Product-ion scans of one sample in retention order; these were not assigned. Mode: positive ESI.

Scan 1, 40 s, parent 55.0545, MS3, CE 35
51.1090   100;
52.8561   83

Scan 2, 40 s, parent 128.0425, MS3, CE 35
70.3410   28;
88.3369   24;
120.5869   24;
128.0429   100

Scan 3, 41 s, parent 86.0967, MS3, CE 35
86.0964   100

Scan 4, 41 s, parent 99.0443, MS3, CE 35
57.6430   100

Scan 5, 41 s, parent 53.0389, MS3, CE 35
50.3104   100

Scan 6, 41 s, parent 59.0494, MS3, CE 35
50.2845   73;
54.4094   79;
54.7663   100;
55.7283   80;
55.9264   99;
57.0414   99

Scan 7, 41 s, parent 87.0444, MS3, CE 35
53.4327   76;
64.9691   74;
65.6950   100;
69.0000   77;
73.3703   81

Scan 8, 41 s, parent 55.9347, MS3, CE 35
54.1615   58;
54.3820   52;
55.9347   100

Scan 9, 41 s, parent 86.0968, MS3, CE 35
50.7915   74;
50.9809   72;
53.7422   75;
55.1794   78;
55.5060   86;
59.9136   75;
59.9799   75;
63.8805   83;
64.6357   81;
64.8657   76;
65.8891   95;
68.4355   80;
68.5757   78;
72.7324   73;
73.6336   100;
79.8265   76;
84.5050   87;
86.0962   100

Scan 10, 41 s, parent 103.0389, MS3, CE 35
51.5583   74;
56.6441   73;
61.4708   72;
62.1791   74;
63.7770   72;
64.6411   77;
65.6982   78;
71.9443   86;
73.5282   74;
75.4919   78;
77.8128   100;
81.0115   78;
83.0209   75;
86.2178   92;
91.9126   92;
94.7152   72;
98.4247   85;
98.8241   80

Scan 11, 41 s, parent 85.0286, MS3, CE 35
51.1200   74;
51.1516   71;
51.8996   79;
52.2351   90;
54.0548   86;
54.9395   78;
56.1909   86;
57.6364   70;
63.6837   100;
66.8555   82;
68.2484   69;
73.3803   96;
73.9899   78;
74.7055   88;
75.6274   73;
78.0858   79;
78.5813   82;
81.9504   85

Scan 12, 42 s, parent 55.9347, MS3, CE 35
50.5459   11;
51.9145   12;
52.4640   11;
55.9348   100

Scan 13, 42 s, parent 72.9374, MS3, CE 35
55.9348   51;
68.3427   15;
72.9374   100

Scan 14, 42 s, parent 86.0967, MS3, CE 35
52.7294   17;
55.7190   17;
57.3920   18;
59.4554   18;
59.5813   17;
60.9726   19;
61.7618   17;
62.1993   17;
64.8223   16;
65.7836   19;
66.2803   16;
66.7793   16;
76.1780   18;
76.9361   18;
77.9255   16;
80.1926   17;
83.4253   18;
86.0967   100

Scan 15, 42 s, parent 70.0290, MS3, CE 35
50.5484   39;
53.1649   39;
55.4152   38;
55.7334   40;
58.6768   44;
60.3187   34;
61.1780   37;
70.0288   100

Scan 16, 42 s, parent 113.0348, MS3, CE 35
53.6392   100;
70.0293   100;
97.0766   100

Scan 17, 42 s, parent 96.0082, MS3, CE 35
67.8700   51;
96.0085   100

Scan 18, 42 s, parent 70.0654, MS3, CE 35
51.5823   7;
51.6597   6;
56.9539   7;
57.2747   6;
59.5917   6;
62.0901   5;
63.1622   6;
65.3047   6;
67.0912   6;
70.0654   100

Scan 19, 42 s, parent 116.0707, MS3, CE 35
51.0964   100;
53.1193   96

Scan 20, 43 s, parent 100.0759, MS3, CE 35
55.0544   8;
56.0498   41;
82.0649   8;
100.0760   100

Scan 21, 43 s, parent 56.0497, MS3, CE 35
56.0500   100;
56.0789   22

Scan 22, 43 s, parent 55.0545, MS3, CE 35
51.2847   100;
52.1048   80;
52.2789   83

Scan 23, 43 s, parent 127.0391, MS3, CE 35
53.0387   10;
55.0184   3;
57.3052   2;
63.6233   2;
109.0288   9;
127.0391   100

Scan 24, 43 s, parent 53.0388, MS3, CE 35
51.0234   79;
53.0392   100

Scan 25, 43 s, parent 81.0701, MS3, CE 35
53.0387   100;
77.0390   21;
78.1710   18;
79.0550   44;
81.0704   62

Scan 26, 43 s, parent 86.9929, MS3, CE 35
59.2225   3;
62.6325   3;
68.9823   100;
71.1190   3;
86.9934   16

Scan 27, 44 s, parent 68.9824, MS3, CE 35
68.9825   100

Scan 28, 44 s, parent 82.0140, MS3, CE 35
56.8516   71;
60.2803   79;
60.3160   79;
60.6264   78;
61.9032   73;
63.0503   90;
64.1169   83;
67.3823   70;
67.4002   75;
68.9007   86;
69.0119   100;
69.5953   92;
71.3970   75;
72.6256   94;
76.4270   87;
78.3691   78;
79.6785   71;
80.2373   78

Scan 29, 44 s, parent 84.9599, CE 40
56.9650   100;
84.9599   29

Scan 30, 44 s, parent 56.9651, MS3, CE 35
56.9651   100

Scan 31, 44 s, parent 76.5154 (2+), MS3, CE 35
50.1616   79;
52.8146   100

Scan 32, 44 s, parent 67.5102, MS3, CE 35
51.6015   78;
51.7804   100;
52.5016   96;
59.0144   89;
62.5954   91;
62.7720   84;
63.8218   80

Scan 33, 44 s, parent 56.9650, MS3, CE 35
56.9651   100

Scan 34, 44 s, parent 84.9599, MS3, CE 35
55.4922   15;
56.9650   100;
84.9606   17

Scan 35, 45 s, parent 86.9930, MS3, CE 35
58.9613   3;
68.9824   100;
86.9930   16

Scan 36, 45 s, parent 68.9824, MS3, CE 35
55.0914   4;
58.9538   5;
59.0160   5;
59.0298   4;
59.2164   4;
60.2073   4;
64.2988   4;
64.9263   4;
65.5740   4;
66.4885   4;
66.8617   4;
67.2341   4;
68.9824   100

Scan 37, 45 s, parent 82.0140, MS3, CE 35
57.8338   48;
58.9978   70;
82.0137   100

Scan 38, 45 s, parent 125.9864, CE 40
56.9651   71;
84.9600   100

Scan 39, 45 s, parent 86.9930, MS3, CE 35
68.9824   100;
86.9929   17

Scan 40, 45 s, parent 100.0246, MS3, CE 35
57.2838   16;
58.9980   21;
82.0141   100;
100.0245   18

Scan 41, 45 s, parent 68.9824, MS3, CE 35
68.7450   5;
68.9824   100

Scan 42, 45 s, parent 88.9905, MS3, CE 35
60.5648   6;
68.3058   7;
69.9655   7;
70.9800   100;
88.9906   15

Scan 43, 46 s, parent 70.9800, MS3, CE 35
53.8620   28;
55.9078   29;
70.9800   100

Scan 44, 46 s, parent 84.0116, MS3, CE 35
65.4453   89;
68.5725   100

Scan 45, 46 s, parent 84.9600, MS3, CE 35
56.9651   100;
84.9600   20

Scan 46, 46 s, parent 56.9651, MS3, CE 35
56.9651   100

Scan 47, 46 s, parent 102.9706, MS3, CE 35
56.9652   95;
84.9599   100

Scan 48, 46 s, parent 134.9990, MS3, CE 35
82.4246   5;
98.9779   72;
116.9885   100;
134.9989   43

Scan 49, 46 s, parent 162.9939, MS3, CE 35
91.3171   7;
98.9780   71;
116.9880   73;
126.9727   47;
134.9988   24;
144.9833   100;
148.1826   11;
151.3539   7;
162.9939   76

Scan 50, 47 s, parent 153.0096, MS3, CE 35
69.6168   85;
77.1063   86;
148.1736   100

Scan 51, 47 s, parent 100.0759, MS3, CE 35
55.0550   8;
56.0500   41;
100.0759   100

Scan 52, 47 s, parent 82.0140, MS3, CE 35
55.0543   100;
55.5402   44;
75.4222   47

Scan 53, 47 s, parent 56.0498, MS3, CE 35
56.0499   100

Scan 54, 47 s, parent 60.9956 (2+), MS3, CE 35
60.9959   100;
91.5210   42

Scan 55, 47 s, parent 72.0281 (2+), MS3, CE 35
53.2340   88;
54.6070   79;
55.5120   100;
55.8054   88;
56.8416   93;
64.7435   78;
67.4136   92;
69.8818   87;
78.4221   100;
86.2858   91;
88.2739   79;
93.8197   82;
94.4553   85;
108.1867   88;
112.6348   87;
125.1757   80;
132.2806   86;
136.4883   86

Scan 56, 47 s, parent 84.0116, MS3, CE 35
57.4332   100

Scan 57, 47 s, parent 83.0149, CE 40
58.9612   2;
58.9981   27;
59.9989   11;
60.0218   8;
69.0272   5;
71.0294   100;
77.0087   5;
78.0095   2;
78.0372   3;
80.0346   16;
83.0146   4

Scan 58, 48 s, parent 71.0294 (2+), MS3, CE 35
92.1938   89;
122.9436   100

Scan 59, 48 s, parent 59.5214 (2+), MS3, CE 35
50.0004   30;
50.5162   86;
54.7328   26;
59.5215   100;
82.0139   54

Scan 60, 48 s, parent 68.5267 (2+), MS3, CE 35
51.3953   100;
124.3224   93

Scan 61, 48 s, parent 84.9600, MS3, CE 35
56.9651   100;
84.9599   15

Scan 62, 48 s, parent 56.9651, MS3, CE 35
56.9651   100

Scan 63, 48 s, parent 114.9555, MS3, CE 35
56.9652   37;
87.4857   11;
96.9453   23;
114.9552   100

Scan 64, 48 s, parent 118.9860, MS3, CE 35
82.4979   5;
82.9651   11;
100.9756   88;
118.9860   100

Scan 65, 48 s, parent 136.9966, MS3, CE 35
94.8601   5;
100.9754   72;
118.9865   100;
136.9967   56

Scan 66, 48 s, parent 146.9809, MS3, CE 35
50.6239   6;
100.9758   82;
104.3588   7;
118.9862   100;
128.9715   15;
136.9976   51;
146.9816   29

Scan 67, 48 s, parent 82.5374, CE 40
56.9651   25;
58.9612   3;
58.9981   90;
62.0242   2;
70.9982   4;
71.0294   100;
77.0087   18;
77.0171   3;
78.0373   2;
80.0346   47

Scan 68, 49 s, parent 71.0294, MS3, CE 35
52.0633   84;
52.3028   85;
52.9678   80;
53.3046   91;
55.3579   95;
57.9382   79;
58.5187   93;
59.1394   78;
63.1628   100;
65.2957   92;
66.1941   82

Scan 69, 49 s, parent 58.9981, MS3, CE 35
50.4377   100;
51.1758   71;
51.6718   85;
55.2548   86;
56.4476   75;
56.7080   74;
57.3550   78

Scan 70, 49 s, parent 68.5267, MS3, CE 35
50.0587   89;
50.5344   85;
52.1542   79;
54.0603   83;
54.6491   79;
55.2616   77;
55.4460   83;
56.6366   83;
60.6712   83;
63.6911   82;
66.2156   100

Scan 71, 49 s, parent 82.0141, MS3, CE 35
50.5551   67;
50.6075   75;
52.4597   73;
55.6150   67;
57.1645   72;
57.6535   67;
59.5695   66;
61.4104   66;
63.5082   73;
64.2851   74;
72.7498   69;
73.1538   59;
73.7442   67;
78.7564   59;
79.6766   58;
82.0147   100

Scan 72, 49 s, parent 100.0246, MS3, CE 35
53.8577   22;
62.1488   20;
75.6022   26;
82.0142   100

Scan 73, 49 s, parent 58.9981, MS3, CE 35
50.0191   84;
50.0647   94;
50.2105   89;
51.5792   83;
54.2683   90;
54.4181   100;
55.5312   86

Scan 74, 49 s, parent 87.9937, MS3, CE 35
61.3329   14;
69.9833   100;
87.9944   14

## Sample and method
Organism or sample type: Homo sapiens
MS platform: Thermo Fusion Tribrid Orbitrap
Extract: 80% methanol with 0.1% formic acid
Material: feces
Run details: chromatography: Reversed phase; BEH C18 column (2.1 × 100 mm, 1.7 µm particle size; ); treatment: defined diet
Dataset: Global profiling for human feces
